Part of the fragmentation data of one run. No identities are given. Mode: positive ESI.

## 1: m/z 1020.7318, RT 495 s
peaks <- data.frame(mzs = c(117.0911, 135.1131, 181.0155, 193.1172, 233.0689, 249.2071, 335.1741, 349.1928, 365.1875, 469.2481, 569.4070, 757.5777, 785.5034, 799.3910, 1003.7499, 1004.7567, 1017.4961, 1017.8546),
  intensities = c(100, 64, 64, 59, 59, 69, 59, 64, 62, 62, 64, 62, 62, 64, 100, 74, 67, 69))

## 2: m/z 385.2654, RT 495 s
peaks <- data.frame(mzs = c(107.0446, 125.0983, 129.0516, 189.1592, 191.1771, 225.2173, 243.0842, 245.1284, 285.2659, 335.0795, 339.6734, 353.2542, 353.3252, 361.1638, 383.1342, 383.3210),
  intensities = c(80, 67, 63, 67, 70, 63, 70, 100, 83, 83, 73, 67, 63, 70, 67, 60))

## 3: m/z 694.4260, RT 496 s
peaks <- data.frame(mzs = c(125.0916, 137.1335, 141.1681, 171.1366, 189.1565, 251.1284, 315.1149, 316.1273, 332.1743, 337.1035, 436.7148, 456.3841, 482.3940, 539.4178, 679.4684, 691.4609, 691.5092, 692.4758),
  intensities = c(29, 19, 20, 17, 19, 19, 17, 29, 17, 100, 17, 24, 19, 17, 17, 23, 32, 17))

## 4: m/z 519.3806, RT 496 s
peaks <- data.frame(mzs = c(115.1099, 117.0902, 173.1525, 175.1310, 210.1676, 231.1951, 233.1739, 269.7176, 298.7409, 327.7540, 328.2617, 347.2896, 510.8916, 511.3900, 511.8929, 513.3661, 513.8702, 514.3716),
  intensities = c(29, 17, 24, 15, 17, 34, 24, 15, 16, 18, 15, 18, 100, 87, 21, 33, 30, 17))

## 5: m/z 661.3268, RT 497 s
peaks <- data.frame(mzs = c(106.0350, 142.9347, 195.1033, 221.0722, 239.0842, 265.1080, 295.2817, 301.1370, 309.1194, 363.2969, 365.1338, 366.1364, 370.2428, 377.2032, 405.2849, 541.4083, 542.4184, 581.3923),
  intensities = c(30, 31, 30, 37, 70, 45, 32, 36, 35, 39, 99, 60, 35, 45, 37, 100, 60, 60))

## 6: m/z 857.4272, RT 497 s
peaks <- data.frame(mzs = c(105.0340, 111.0434, 156.1105, 177.0883, 201.1104, 313.2368, 365.1263, 481.2750, 499.3007, 514.3447, 545.2356, 578.2983, 579.2979, 623.2986, 736.4317, 745.3413, 746.3348, 853.5107),
  intensities = c(53, 35, 39, 100, 56, 74, 53, 38, 45, 64, 48, 38, 40, 81, 43, 91, 78, 86))

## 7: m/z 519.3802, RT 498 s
peaks <- data.frame(mzs = c(115.1105, 117.0896, 173.1518, 214.1489, 231.1927, 233.1705, 241.2030, 243.1729, 269.7145, 298.7367, 327.7575, 328.2564, 505.3238, 510.8890, 511.3914, 511.8932, 513.3701, 514.3755),
  intensities = c(14, 8, 23, 9, 18, 14, 10, 10, 14, 9, 11, 10, 9, 100, 44, 21, 30, 9))

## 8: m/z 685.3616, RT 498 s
peaks <- data.frame(mzs = c(105.0339, 137.0658, 177.0909, 239.1632, 261.1121, 272.1920, 291.1179, 306.1619, 321.1090, 325.2002, 342.2593, 351.2463, 357.2070, 366.1321, 385.2381, 559.4164, 603.4411, 604.4465),
  intensities = c(92, 31, 100, 29, 38, 33, 29, 29, 56, 36, 42, 45, 31, 46, 29, 61, 86, 74))

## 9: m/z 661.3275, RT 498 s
peaks <- data.frame(mzs = c(97.1006, 151.0340, 177.0873, 203.1687, 210.9729, 239.0861, 265.0998, 337.1020, 341.2769, 365.1284, 377.1893, 481.3593, 541.4025, 542.4160, 557.4046, 558.3921, 582.4826, 625.4751),
  intensities = c(19, 23, 21, 20, 24, 19, 29, 22, 25, 61, 24, 23, 100, 27, 23, 19, 21, 23))

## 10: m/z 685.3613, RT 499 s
peaks <- data.frame(mzs = c(93.0687, 101.0604, 105.0314, 177.0880, 178.0914, 205.0803, 296.2592, 321.1097, 341.2636, 379.1821, 386.2728, 429.2449, 545.2378, 603.4454, 604.4523, 605.4514, 669.5248, 683.5820),
  intensities = c(22, 21, 48, 81, 34, 21, 21, 36, 26, 25, 22, 32, 50, 100, 46, 40, 34, 21))

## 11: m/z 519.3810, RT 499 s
peaks <- data.frame(mzs = c(91.0578, 115.1095, 117.0888, 173.1520, 177.0893, 178.0914, 231.1924, 243.1714, 269.7194, 289.2343, 298.7365, 327.7735, 510.8888, 511.3917, 511.8949, 512.3868, 513.3685, 513.8711),
  intensities = c(9, 19, 10, 30, 10, 10, 19, 15, 16, 12, 14, 11, 100, 62, 25, 19, 42, 15))

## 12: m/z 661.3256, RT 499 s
peaks <- data.frame(mzs = c(105.0307, 177.0880, 227.1322, 313.2716, 341.2660, 369.2159, 370.2232, 377.1959, 378.1996, 387.2370, 455.3659, 456.3707, 481.3532, 483.3686, 541.4066, 542.4084, 625.4659, 643.4741),
  intensities = c(39, 100, 35, 48, 60, 25, 34, 38, 27, 50, 31, 25, 30, 28, 32, 34, 28, 25))

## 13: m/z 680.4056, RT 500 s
peaks <- data.frame(mzs = c(105.0322, 111.0423, 123.0407, 177.0893, 178.0918, 201.1109, 337.1023, 338.1053, 341.2649, 342.2679, 365.1328, 366.1349, 377.1934, 378.2016, 541.3745, 598.4900, 603.4440, 663.4087),
  intensities = c(13, 10, 6, 100, 14, 7, 33, 9, 56, 22, 62, 22, 52, 9, 16, 10, 13, 11))

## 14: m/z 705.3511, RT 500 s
peaks <- data.frame(mzs = c(105.0341, 163.0747, 189.0935, 209.1174, 239.0804, 240.0989, 262.1123, 283.1140, 309.1322, 355.1810, 365.1334, 366.1356, 585.4299, 586.4385, 605.4441, 625.4559, 701.3630, 702.3691),
  intensities = c(10, 8, 6, 6, 11, 7, 10, 9, 10, 6, 100, 33, 31, 34, 7, 6, 11, 11))

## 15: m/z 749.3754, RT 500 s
peaks <- data.frame(mzs = c(117.0897, 173.1474, 231.1952, 232.1984, 233.1714, 239.0840, 269.7151, 271.2188, 327.7574, 337.1026, 348.2793, 629.4554, 630.4564, 631.4890, 647.4700, 648.4693, 687.4414, 747.5589),
  intensities = c(81, 57, 50, 35, 38, 37, 74, 27, 38, 36, 27, 100, 76, 42, 33, 50, 32, 81))

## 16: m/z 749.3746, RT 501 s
peaks <- data.frame(mzs = c(173.1509, 212.1848, 239.0885, 241.1970, 298.7382, 307.7401, 312.2310, 347.2721, 385.8200, 405.3248, 629.4563, 630.4678, 631.4645, 647.4552, 648.4698, 649.4755, 743.5675, 747.5538),
  intensities = c(30, 15, 21, 24, 26, 14, 15, 17, 17, 31, 100, 45, 21, 17, 37, 23, 22, 39))

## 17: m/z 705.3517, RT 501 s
peaks <- data.frame(mzs = c(105.0341, 111.0388, 129.9883, 163.0755, 164.0767, 239.0851, 287.1392, 309.1297, 343.1429, 365.1342, 366.1337, 367.1445, 372.1080, 585.4252, 605.4559, 702.3647, 703.3768, 703.4942),
  intensities = c(11, 6, 8, 16, 6, 9, 6, 6, 12, 100, 25, 7, 6, 19, 9, 11, 12, 14))

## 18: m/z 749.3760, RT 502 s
peaks <- data.frame(mzs = c(173.1526, 174.1432, 197.1105, 231.1903, 233.1728, 298.7375, 337.1002, 338.1025, 365.1361, 378.1921, 423.8232, 538.4286, 629.4589, 630.4595, 650.4808, 685.4097, 713.5552, 747.5620),
  intensities = c(95, 22, 23, 27, 29, 55, 100, 26, 33, 29, 23, 29, 86, 71, 33, 27, 26, 34))

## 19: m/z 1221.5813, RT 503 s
peaks <- data.frame(mzs = c(177.0911, 235.1250, 255.1604, 310.2842, 337.1057, 365.1354, 383.2001, 402.2166, 515.2842, 646.4018, 745.3345, 877.4557, 999.4916, 1000.4929, 1017.4998, 1083.4642, 1187.7789, 1200.6498),
  intensities = c(38, 34, 35, 24, 43, 35, 24, 30, 24, 24, 65, 31, 100, 87, 28, 25, 27, 32))

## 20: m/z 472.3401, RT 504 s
peaks <- data.frame(mzs = c(97.0634, 107.0466, 125.0583, 126.0612, 135.0404, 141.0704, 149.0215, 153.0508, 159.9621, 171.0630, 173.1126, 189.1619, 193.0813, 283.1854, 295.1485, 337.1090, 395.3119, 470.4345),
  intensities = c(7, 8, 16, 15, 7, 8, 9, 21, 8, 100, 8, 7, 9, 15, 8, 8, 26, 9))

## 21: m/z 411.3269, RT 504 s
peaks <- data.frame(mzs = c(105.0281, 133.9808, 173.1190, 176.0190, 177.0916, 185.9870, 201.1534, 233.1144, 246.0441, 254.0449, 259.0188, 261.0995, 273.0228, 301.1388, 305.1681, 325.1891, 363.0516, 395.3523),
  intensities = c(51, 56, 56, 54, 51, 79, 51, 56, 49, 49, 54, 59, 100, 51, 49, 54, 49, 54))

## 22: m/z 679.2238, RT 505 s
peaks <- data.frame(mzs = c(177.0909, 178.0950, 183.0972, 337.1016, 338.1038, 339.1074, 341.2679, 342.2702, 365.1337, 365.1937, 366.1358, 377.1881, 378.1966, 541.3779, 663.4101, 677.4445, 677.5251, 677.5673),
  intensities = c(35, 13, 7, 71, 12, 5, 23, 10, 100, 5, 29, 10, 6, 8, 10, 5, 6, 9))

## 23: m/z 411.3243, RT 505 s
peaks <- data.frame(mzs = c(129.0720, 175.1103, 177.0890, 190.8969, 196.1198, 207.1300, 248.2634, 251.0510, 391.2323, 395.3672, 396.4194, 409.3292),
  intensities = c(88, 92, 79, 83, 83, 83, 100, 79, 92, 58, 83, 79))

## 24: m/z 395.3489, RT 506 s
peaks <- data.frame(mzs = c(105.0690, 125.1275, 133.0998, 135.1132, 145.0988, 147.1131, 157.0971, 159.1132, 160.1149, 171.1120, 173.1298, 185.1314, 216.1800, 255.2129, 275.2698, 337.1080, 377.3171, 393.2950),
  intensities = c(16, 22, 19, 13, 33, 20, 12, 16, 10, 10, 14, 9, 10, 16, 15, 8, 8, 100))

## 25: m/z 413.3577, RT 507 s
peaks <- data.frame(mzs = c(116.0574, 117.0663, 119.0867, 121.1024, 133.1016, 142.0759, 159.1185, 177.1223, 179.1401, 199.1478, 213.1632, 231.1722, 301.1422, 302.1432, 353.3143, 395.3676, 396.3698, 411.3438),
  intensities = c(12, 16, 13, 12, 21, 17, 20, 14, 14, 16, 16, 25, 15, 19, 13, 100, 27, 50))

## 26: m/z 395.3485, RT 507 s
peaks <- data.frame(mzs = c(105.0687, 109.0993, 111.1141, 119.0844, 133.0993, 145.0990, 147.1153, 149.0219, 157.0996, 159.1156, 173.1306, 199.1483, 213.1608, 247.2405, 255.2077, 275.2714, 301.2846, 393.2963),
  intensities = c(21, 17, 21, 13, 22, 37, 22, 14, 18, 41, 26, 14, 14, 14, 18, 23, 19, 100))

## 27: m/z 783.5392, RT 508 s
peaks <- data.frame(mzs = c(149.0214, 189.0126, 337.1036, 377.3100, 391.2836, 393.2956, 394.2977, 395.3035, 413.2650, 414.2667),
  intensities = c(3, 2, 3, 2, 2, 100, 22, 3, 37, 12))

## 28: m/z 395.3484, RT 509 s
peaks <- data.frame(mzs = c(105.0705, 133.0980, 135.1125, 145.0988, 147.1142, 149.0233, 150.0229, 157.1012, 159.1146, 173.1322, 187.1474, 201.1657, 213.1628, 241.1913, 247.2366, 255.2092, 283.2374, 393.2956),
  intensities = c(35, 42, 27, 91, 32, 27, 38, 25, 82, 28, 23, 25, 32, 33, 28, 32, 24, 100))

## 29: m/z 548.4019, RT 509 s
peaks <- data.frame(mzs = c(115.1085, 117.0892, 173.1514, 231.1929, 233.1746, 243.1704, 251.1829, 269.7180, 272.1977, 298.7373, 311.2126, 337.0972, 539.9128, 540.4124, 540.9135, 541.4015, 542.3889, 542.8916),
  intensities = c(11, 14, 32, 13, 11, 14, 10, 13, 9, 8, 9, 16, 87, 100, 27, 10, 25, 11))

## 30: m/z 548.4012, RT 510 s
peaks <- data.frame(mzs = c(115.1109, 117.0889, 173.1516, 175.1320, 231.1926, 233.1709, 243.1721, 270.2191, 272.1973, 298.7404, 347.2755, 539.9118, 540.4119, 540.9139, 541.4166, 542.3900, 542.8895, 543.3917),
  intensities = c(12, 10, 31, 7, 8, 10, 10, 13, 9, 10, 8, 100, 63, 31, 8, 29, 9, 8))

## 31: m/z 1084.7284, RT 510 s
peaks <- data.frame(mzs = c(117.0808, 177.1233, 182.1273, 233.1144, 337.1023, 348.2906, 365.1363, 477.2637, 515.3793, 592.4719, 642.3546, 1063.8092, 1069.6013, 1079.8213, 1080.8185, 1081.8197, 1082.7386, 1082.8417),
  intensities = c(13, 11, 13, 12, 11, 11, 12, 13, 19, 14, 11, 16, 12, 66, 100, 61, 13, 23))

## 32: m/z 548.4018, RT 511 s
peaks <- data.frame(mzs = c(115.1104, 117.0898, 173.1521, 231.1938, 241.1973, 243.1743, 269.7161, 272.1963, 289.2351, 298.7371, 299.2376, 328.2618, 539.9122, 540.4117, 540.9147, 542.3886, 542.8889, 543.3881),
  intensities = c(23, 10, 34, 17, 10, 10, 16, 9, 8, 10, 7, 7, 100, 77, 26, 31, 16, 7))

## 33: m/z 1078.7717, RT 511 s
peaks <- data.frame(mzs = c(115.1098, 117.0899, 173.1495, 174.1564, 175.1285, 231.1899, 233.0688, 233.1845, 261.1894, 292.1571, 308.2634, 319.0836, 337.1011, 347.2748, 433.3640, 468.3495, 1061.7836, 1062.7791),
  intensities = c(49, 79, 100, 44, 39, 57, 31, 31, 35, 30, 30, 32, 38, 56, 31, 32, 34, 36))

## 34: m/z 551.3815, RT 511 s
peaks <- data.frame(mzs = c(115.1107, 117.0901, 173.1519, 233.1744, 243.1729, 269.7178, 272.1955, 298.7380, 327.7603, 539.9116, 540.4117, 540.9141, 542.3898, 542.8907, 543.3862, 548.4254, 548.9262, 549.4294),
  intensities = c(25, 17, 64, 16, 17, 19, 17, 31, 17, 87, 77, 41, 71, 37, 17, 75, 100, 61))

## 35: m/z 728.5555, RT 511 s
peaks <- data.frame(mzs = c(137.0589, 177.1087, 178.1089, 180.9165, 249.1693, 261.1007, 336.9636, 337.1024, 338.1058, 362.2261, 365.1329, 453.2460, 483.3710, 691.4775, 704.4659, 711.5606, 712.5603, 726.5514),
  intensities = c(3, 8, 3, 4, 3, 5, 3, 100, 24, 3, 9, 6, 3, 3, 3, 14, 5, 4))

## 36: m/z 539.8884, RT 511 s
peaks <- data.frame(mzs = c(115.1102, 117.0901, 173.1519, 175.1316, 177.1444, 185.1501, 231.1929, 232.1963, 261.1065, 269.7170, 272.1956, 292.2182, 298.7380, 327.7590, 482.3763, 537.3738, 537.4329, 538.3769),
  intensities = c(44, 56, 100, 18, 15, 16, 37, 22, 20, 34, 17, 16, 30, 27, 14, 14, 16, 15))

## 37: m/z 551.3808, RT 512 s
peaks <- data.frame(mzs = c(115.1107, 117.0894, 173.1515, 214.1529, 231.1959, 269.7162, 272.1948, 298.7390, 539.9124, 540.4132, 540.9169, 541.4100, 542.3909, 542.8892, 543.3898, 548.4231, 548.9267, 549.4275),
  intensities = c(34, 18, 52, 18, 16, 23, 17, 13, 75, 85, 47, 17, 47, 21, 14, 54, 100, 32))

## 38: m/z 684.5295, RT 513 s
peaks <- data.frame(mzs = c(133.0825, 161.1339, 177.1115, 245.1363, 337.1075, 341.3395, 342.2511, 351.2546, 355.2812, 365.1331, 366.1396, 367.1381, 395.2364, 413.2532, 523.4752, 667.5325, 668.5413, 681.4785),
  intensities = c(19, 16, 32, 29, 17, 21, 16, 18, 19, 25, 30, 18, 27, 21, 17, 100, 46, 20))

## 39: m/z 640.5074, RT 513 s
peaks <- data.frame(mzs = c(115.1149, 133.0833, 177.1108, 186.0958, 214.1474, 221.1377, 229.1100, 265.1683, 275.2055, 335.2110, 335.8811, 365.1362, 371.2298, 385.3646, 393.2960, 581.5171, 623.5081, 624.5096),
  intensities = c(15, 19, 16, 14, 14, 17, 13, 14, 12, 12, 12, 18, 19, 19, 13, 13, 100, 46))

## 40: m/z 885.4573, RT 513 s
peaks <- data.frame(mzs = c(105.0326, 147.1153, 177.0903, 249.1447, 267.1556, 277.1317, 348.1428, 370.1400, 497.3512, 509.3070, 545.2327, 572.3932, 573.3919, 599.2761, 745.3306, 764.4669, 881.5523, 883.7090),
  intensities = c(43, 21, 57, 24, 22, 21, 27, 22, 26, 48, 22, 100, 32, 26, 21, 22, 24, 44))

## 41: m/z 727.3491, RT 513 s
peaks <- data.frame(mzs = c(164.1356, 240.2319, 267.1541, 294.1422, 305.1929, 310.2079, 337.1024, 338.1084, 338.1696, 340.1057, 364.9297, 365.1394, 366.1478, 413.2738, 486.3661, 723.5441, 724.3657, 725.5558),
  intensities = c(4, 4, 7, 5, 4, 4, 100, 23, 4, 3, 4, 9, 4, 6, 9, 4, 3, 4))

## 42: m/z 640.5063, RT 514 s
peaks <- data.frame(mzs = c(95.0877, 117.0879, 133.0836, 325.1931, 337.1068, 341.3434, 342.3417, 365.1372, 371.2294, 372.2322, 385.3635, 470.2587, 491.4310, 560.9949, 623.5081, 624.5097, 625.5179, 638.4315),
  intensities = c(7, 8, 15, 19, 10, 13, 8, 13, 17, 14, 14, 7, 9, 7, 100, 37, 8, 10))

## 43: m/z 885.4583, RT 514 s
peaks <- data.frame(mzs = c(105.0312, 177.0910, 201.1076, 337.0981, 341.2655, 345.1298, 377.1918, 399.1785, 484.3707, 509.3102, 545.2297, 599.2859, 600.2812, 709.4181, 745.3416, 763.4543, 881.5508, 882.5396),
  intensities = c(25, 44, 34, 36, 40, 26, 21, 25, 26, 30, 100, 38, 27, 26, 23, 26, 31, 24))

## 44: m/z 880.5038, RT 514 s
peaks <- data.frame(mzs = c(105.0317, 111.0413, 177.0884, 216.9263, 261.1129, 337.1003, 341.2640, 343.2709, 365.1306, 377.1931, 377.3083, 378.1942, 487.3665, 542.3729, 545.2378, 577.3004, 578.2973, 864.5198),
  intensities = c(37, 41, 100, 25, 25, 30, 59, 42, 32, 96, 26, 53, 25, 44, 49, 32, 25, 29))

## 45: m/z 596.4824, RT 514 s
peaks <- data.frame(mzs = c(105.0385, 127.1482, 133.0849, 144.0927, 165.0961, 177.1138, 221.1343, 295.6787, 327.2049, 328.2011, 337.1037, 341.3360, 385.3644, 405.3489, 578.4658, 579.4796, 580.4833, 581.4836),
  intensities = c(7, 6, 8, 6, 6, 11, 7, 6, 14, 6, 8, 8, 10, 9, 6, 100, 14, 6))

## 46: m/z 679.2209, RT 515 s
peaks <- data.frame(mzs = c(98.9868, 158.1470, 201.1735, 316.1258, 335.1894, 337.1027, 338.1039, 339.1017, 341.2626, 365.1343, 366.1375, 367.1406, 377.1808, 415.3415, 421.2579, 424.3566, 439.2621, 597.9666),
  intensities = c(4, 4, 4, 4, 4, 68, 17, 6, 5, 100, 20, 8, 4, 4, 4, 4, 4, 5))

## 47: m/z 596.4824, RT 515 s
peaks <- data.frame(mzs = c(133.0823, 134.0901, 170.1913, 177.1103, 221.1372, 265.1607, 283.1721, 297.3125, 309.1882, 327.2006, 328.2019, 341.3382, 343.1501, 385.3625, 491.4329, 579.4799, 580.4828, 581.4838),
  intensities = c(9, 3, 4, 13, 9, 3, 10, 6, 3, 15, 6, 15, 3, 13, 4, 100, 26, 10))

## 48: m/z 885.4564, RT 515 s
peaks <- data.frame(mzs = c(106.0336, 111.0454, 129.0488, 177.0883, 201.1096, 337.1041, 341.2680, 342.2715, 399.1764, 509.3086, 545.2306, 563.3510, 599.2814, 745.3332, 746.3497, 763.4673, 881.5516, 882.5620),
  intensities = c(20, 25, 18, 71, 22, 16, 41, 18, 24, 32, 100, 36, 18, 36, 19, 20, 31, 25))

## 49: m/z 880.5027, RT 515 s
peaks <- data.frame(mzs = c(105.0314, 111.0434, 129.0527, 177.0890, 178.0905, 201.1096, 255.1602, 341.2671, 342.2695, 377.1935, 378.1953, 509.3015, 541.3837, 545.2402, 577.2936, 599.2845, 745.3399, 863.5026),
  intensities = c(57, 44, 21, 92, 18, 32, 33, 100, 27, 44, 21, 14, 15, 54, 26, 20, 16, 23))

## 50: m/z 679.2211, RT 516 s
peaks <- data.frame(mzs = c(173.1453, 337.1028, 338.1069, 339.1078, 365.1345, 366.1378, 367.1429, 377.1938, 677.3810, 677.4588, 677.5544),
  intensities = c(2, 56, 10, 2, 100, 22, 3, 3, 2, 3, 3))

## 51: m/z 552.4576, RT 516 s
peaks <- data.frame(mzs = c(133.0847, 134.0854, 177.1087, 178.1117, 195.1225, 221.1355, 222.1398, 265.1608, 283.1737, 284.1810, 297.3098, 341.3417, 342.3407, 385.3663, 447.3989, 535.4541, 536.4587, 537.4652),
  intensities = c(9, 3, 9, 3, 5, 8, 3, 5, 22, 3, 6, 8, 5, 5, 3, 100, 35, 7))

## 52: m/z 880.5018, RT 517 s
peaks <- data.frame(mzs = c(105.0322, 111.0428, 123.0396, 177.0882, 178.0938, 201.1084, 255.1608, 341.2653, 377.1940, 378.1995, 451.3495, 452.3596, 469.3678, 509.3049, 578.3005, 687.4392, 763.4680, 865.5149),
  intensities = c(20, 17, 15, 100, 16, 35, 26, 46, 43, 16, 43, 21, 24, 17, 16, 18, 18, 18))

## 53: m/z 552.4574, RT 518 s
peaks <- data.frame(mzs = c(115.1125, 133.0837, 153.1636, 167.1753, 173.1556, 177.1089, 205.9555, 207.1013, 253.2890, 254.2898, 283.1732, 284.1735, 341.3358, 445.3071, 447.4073, 535.4541, 535.6232, 536.4565),
  intensities = c(5, 8, 4, 4, 4, 10, 4, 4, 4, 4, 14, 6, 14, 4, 5, 100, 5, 33))

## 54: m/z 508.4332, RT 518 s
peaks <- data.frame(mzs = c(117.0918, 133.0838, 134.0868, 151.0983, 177.1099, 197.2251, 221.1353, 239.1465, 240.1521, 243.0966, 253.2874, 337.1060, 341.3442, 447.3990, 464.2914, 491.4281, 492.4298, 493.4364),
  intensities = c(4, 11, 4, 2, 3, 3, 4, 25, 6, 3, 5, 2, 6, 3, 3, 100, 35, 10))

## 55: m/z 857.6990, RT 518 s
peaks <- data.frame(mzs = c(105.0678, 109.0990, 121.1003, 132.0844, 139.1078, 149.1289, 175.1055, 201.1626, 215.1405, 253.1920, 331.2958, 393.3505, 394.3511, 411.3614, 429.3705, 429.4796, 430.3719, 431.3769),
  intensities = c(3, 4, 3, 3, 3, 4, 3, 3, 3, 5, 3, 4, 3, 11, 100, 3, 39, 6))

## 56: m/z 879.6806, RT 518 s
peaks <- data.frame(mzs = c(101.0585, 177.0903, 201.1088, 341.2675, 342.2666, 365.1396, 367.1407, 377.1956, 378.1942, 429.3715, 437.3340, 451.3515, 452.3550, 453.3533, 469.3613, 533.3737, 541.3727, 577.2982),
  intensities = c(8, 13, 7, 12, 7, 7, 6, 12, 7, 7, 8, 100, 30, 7, 35, 7, 8, 7))

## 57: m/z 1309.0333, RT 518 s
peaks <- data.frame(mzs = c(107.9640, 226.1222, 243.1090, 261.1060, 327.1603, 337.0987, 451.3534, 452.3549, 453.3599, 469.3140, 469.3644, 470.3642, 554.3737, 692.9310, 879.7206, 880.7218, 881.7213, 882.7249),
  intensities = c(4, 4, 3, 3, 3, 4, 100, 26, 5, 3, 24, 7, 3, 4, 82, 42, 16, 6))

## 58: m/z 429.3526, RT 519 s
peaks <- data.frame(mzs = c(93.0666, 97.0635, 105.0707, 109.0969, 119.0844, 129.0679, 145.1019, 151.1502, 157.0983, 159.1157, 175.1129, 231.1666, 295.1859, 393.3417, 395.3640, 411.3640, 415.3565, 427.2754),
  intensities = c(33, 36, 33, 100, 31, 38, 45, 28, 28, 62, 44, 35, 30, 31, 36, 51, 42, 63))

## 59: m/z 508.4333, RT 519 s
peaks <- data.frame(mzs = c(97.0988, 131.1033, 133.0854, 134.0898, 141.1624, 177.1099, 195.1253, 215.1316, 239.1462, 253.2880, 341.3386, 365.1279, 370.2274, 385.3601, 464.2879, 491.4280, 492.4333, 493.4357),
  intensities = c(3, 3, 18, 6, 4, 7, 4, 4, 27, 5, 5, 4, 3, 8, 5, 100, 29, 17))

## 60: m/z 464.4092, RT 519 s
peaks <- data.frame(mzs = c(127.1479, 133.0841, 135.1177, 175.1259, 177.1084, 195.1214, 196.1194, 197.2230, 253.2844, 255.2677, 313.3051, 341.3370, 446.6758, 447.4013, 448.4053, 449.4086),
  intensities = c(3, 7, 2, 2, 6, 19, 3, 3, 3, 3, 2, 5, 3, 100, 27, 4))

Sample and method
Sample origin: Homo sapiens
Instrument: maXis
Run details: material: skin swab
Study: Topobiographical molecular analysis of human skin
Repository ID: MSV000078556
